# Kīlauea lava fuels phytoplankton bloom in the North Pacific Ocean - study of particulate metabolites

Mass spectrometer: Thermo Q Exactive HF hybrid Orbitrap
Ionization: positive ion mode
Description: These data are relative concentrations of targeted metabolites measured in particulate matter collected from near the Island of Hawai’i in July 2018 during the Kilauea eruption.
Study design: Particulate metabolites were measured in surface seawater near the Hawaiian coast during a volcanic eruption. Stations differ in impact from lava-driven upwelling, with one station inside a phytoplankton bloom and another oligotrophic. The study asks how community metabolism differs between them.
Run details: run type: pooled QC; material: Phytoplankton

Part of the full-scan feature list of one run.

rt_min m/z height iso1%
9.43 144.9947 3.5e4 -
9.44 149.0234 2.8e5 -
9.44 95.0496 1.5e5 -
9.44 327.0080 3.3e4 -
9.44 169.0088 6.7e4 -
9.45 156.9907 2.7e5 -
9.45 288.2534 8.6e4 -
9.45 90.0087 4.2e4 -
9.45 113.5177 3.4e4 -
9.46 92.5228 3.5e4 -
9.46 222.5759 6.5e4 -
9.46 98.0140 3.4e4 -
9.47 95.0496 1.6e5 -
9.47 307.9109 1.2e5 -
9.47 169.1224 3.5e4 -
9.48 111.0206 8.4e5 -
9.48 90.0089 3.5e4 -
9.49 244.2637 3.4e4 -
9.50 131.0351 5.4e4 -
9.50 288.2898 5.1e4 -
9.50 102.0413 8.2e4 -
9.50 144.9960 3.6e4 -
9.51 321.2426 3.7e4 -
9.52 111.0206 7.6e5 -
9.52 123.5453 1.3e5 -
9.52 239.1278 7.2e4 -
9.53 99.0141 4.0e4 -
9.54 102.0918 8.0e4 -
9.54 95.0496 1.7e5 -
9.55 141.9836 8.4e4 -
9.55 211.1694 5.3e4 -
9.56 156.9907 3.0e5 -
9.56 122.5565 4.2e4 -
9.56 110.0126 3.9e4 -
9.57 94.5462 2.2e5 -
9.57 102.0413 7.9e4 -
9.57 144.9954 3.8e4 -
9.58 111.0207 8.2e5 -
9.58 95.0497 1.6e5 -
9.58 107.0859 4.2e4 -
9.58 247.5964 3.3e4 -
9.59 135.0806 4.9e4 -
9.59 99.0140 4.7e4 -
9.59 476.2649 3.9e4 -
9.59 460.2698 5.7e5 29
9.59 119.0858 1.3e5 -
9.59 437.1939 1.0e5 25
9.59 281.1385 7.1e4 -
9.60 297.2426 5.0e4 -
9.60 90.0088 4.9e4 -
9.61 112.5197 3.3e4 -
9.61 156.9907 3.2e5 -
9.61 111.5380 4.8e4 -
9.62 111.0207 7.4e5 -
9.62 113.5177 3.6e4 -
9.63 258.2793 1.4e5 13
9.63 251.1643 4.7e4 -
9.63 101.9800 3.5e4 -
9.63 288.2898 6.8e4 -
9.64 141.9835 8.5e4 -
9.64 99.0140 5.2e4 -
9.64 144.9935 4.1e4 -
9.65 169.0088 7.0e4 -
9.66 102.0410 7.7e4 -
9.66 99.0141 4.6e4 -
9.66 156.9907 2.9e5 -
9.67 169.0088 7.0e4 -
9.67 90.0089 3.5e4 -
9.68 143.0109 2.7e5 -
9.68 233.1901 5.7e4 -
9.68 119.0857 3.9e4 -
9.69 293.2111 6.8e4 -
9.70 102.0275 7.6e4 -
9.70 102.0425 5.1e4 -
9.70 282.2064 3.6e4 -
9.70 115.0159 3.3e4 -
9.71 95.0496 1.4e5 -
9.72 188.5634 1.5e5 -
9.72 102.0917 7.7e4 -
9.72 256.2271 3.6e4 -
9.72 156.9907 3.2e5 -
9.72 141.9836 8.3e4 -
9.72 325.2011 6.2e4 -
9.72 122.5564 4.1e4 -
9.72 110.0282 3.6e4 -
9.73 99.0138 4.2e4 -
9.73 111.0231 3.5e4 -
9.73 282.1700 3.4e4 -
9.74 214.2531 5.6e4 -
9.74 315.1228 5.8e4 -
9.75 102.0917 7.6e4 -
9.75 228.9332 7.0e4 -
9.76 149.0598 2.1e5 -
9.76 337.1047 7.5e4 -
9.76 332.1494 6.5e4 -
9.76 112.5199 4.7e4 -
9.76 270.9100 3.4e4 -
9.76 156.9907 3.1e5 -
9.76 222.5767 5.7e4 -
9.76 122.5385 4.8e4 -
9.77 99.0141 4.7e4 -
9.77 90.0088 4.3e4 -
9.78 123.5506 1.1e5 -
9.78 156.9907 3.3e5 -
9.78 188.5635 1.9e5 -
9.78 122.5572 4.0e4 -
9.78 144.9945 3.7e4 -
9.79 293.2112 7.9e4 -
9.79 90.0088 4.0e4 -
9.79 218.9367 3.6e4 -
9.80 200.9913 4.6e4 -
9.80 131.0351 4.8e4 -
9.82 110.0291 3.9e4 -
9.82 139.0289 3.3e4 -
9.83 114.0174 4.4e4 -
9.83 308.2796 3.6e4 -
9.84 265.2163 3.4e4 -
9.85 222.5759 6.5e4 -
9.85 169.0088 6.2e4 -
9.85 133.5301 4.7e4 -
9.85 156.9907 3.1e5 -
9.85 303.8838 1.0e5 -
9.85 170.4693 4.8e4 -
9.86 110.0127 4.3e4 -
9.86 139.0072 3.4e4 -
9.86 102.0917 7.5e4 -
9.86 131.0351 5.6e4 -
9.86 200.9912 4.4e4 -
9.86 217.9789 3.8e4 -
9.87 209.1536 3.5e4 -
9.87 210.0354 3.3e4 -
9.88 280.1908 1.7e5 -
9.88 179.1430 3.4e4 -
9.88 156.9906 3.8e5 -
9.88 141.9836 1.1e5 -
9.88 494.8119 6.3e4 -
9.88 535.8385 5.6e4 -
9.88 270.9098 4.1e4 -
9.88 113.5176 3.6e4 -
9.89 111.0234 4.1e4 -
9.90 90.0088 3.7e4 -
9.91 141.9835 6.8e4 -
9.91 111.0234 3.9e4 -
9.91 302.9143 3.7e4 -
9.92 188.5634 2.2e5 -
9.92 95.0496 1.6e5 -
9.92 200.2008 4.9e4 -
9.93 95.5460 4.1e4 -
9.94 278.9102 1.0e5 -
9.94 208.1333 4.8e4 -
9.94 182.0404 3.4e4 -
9.95 169.0087 6.2e4 -
9.95 108.0578 3.7e4 -
9.95 111.0206 8.2e5 -
9.95 190.0582 3.5e4 -
9.96 154.0050 7.1e4 -
9.96 156.9906 2.8e5 -
9.96 188.5634 2.0e5 -
9.96 268.8814 6.0e4 -
9.96 99.0141 4.6e4 -
9.96 103.0344 4.2e4 -
9.97 174.0336 6.7e4 -
9.97 222.5779 4.8e4 -
9.98 167.5484 6.5e4 -
9.98 277.1799 4.8e4 -
9.98 156.9906 2.8e5 -
9.98 295.1904 4.5e4 -
9.98 198.1853 4.2e4 -
9.99 169.0087 5.8e4 -
9.99 112.5198 3.3e4 -
9.99 104.0090 3.3e4 -
10.00 131.0350 4.1e4 -
10.01 274.0356 4.6e4 -
10.01 115.0757 3.3e4 -
10.02 133.0329 3.6e4 -
10.03 110.0112 3.7e4 -
10.03 156.9907 3.1e5 -
10.03 302.3055 2.1e5 22
10.03 99.0140 4.1e4 -
10.03 315.1956 3.8e4 -
10.03 112.5194 3.5e4 -
10.03 344.8095 3.3e4 -
10.06 332.2032 3.6e4 -
10.07 141.9836 8.5e4 -
10.07 188.5634 2.0e5 -
10.07 195.1209 1.7e5 -
10.08 279.1592 1.8e5 18
10.08 122.5385 4.9e4 -
10.08 119.0857 3.8e4 -
10.08 258.2792 3.6e4 -
10.09 156.9907 2.9e5 -
10.09 102.0412 9.1e4 -
10.09 167.0338 3.9e4 -
10.09 90.0087 3.5e4 -
10.09 99.0141 3.5e4 -
10.10 104.0307 6.1e5 -
10.10 110.0125 3.4e4 -
10.10 249.1849 3.3e4 -
10.11 251.2006 5.0e4 -
10.11 223.2057 5.9e4 -
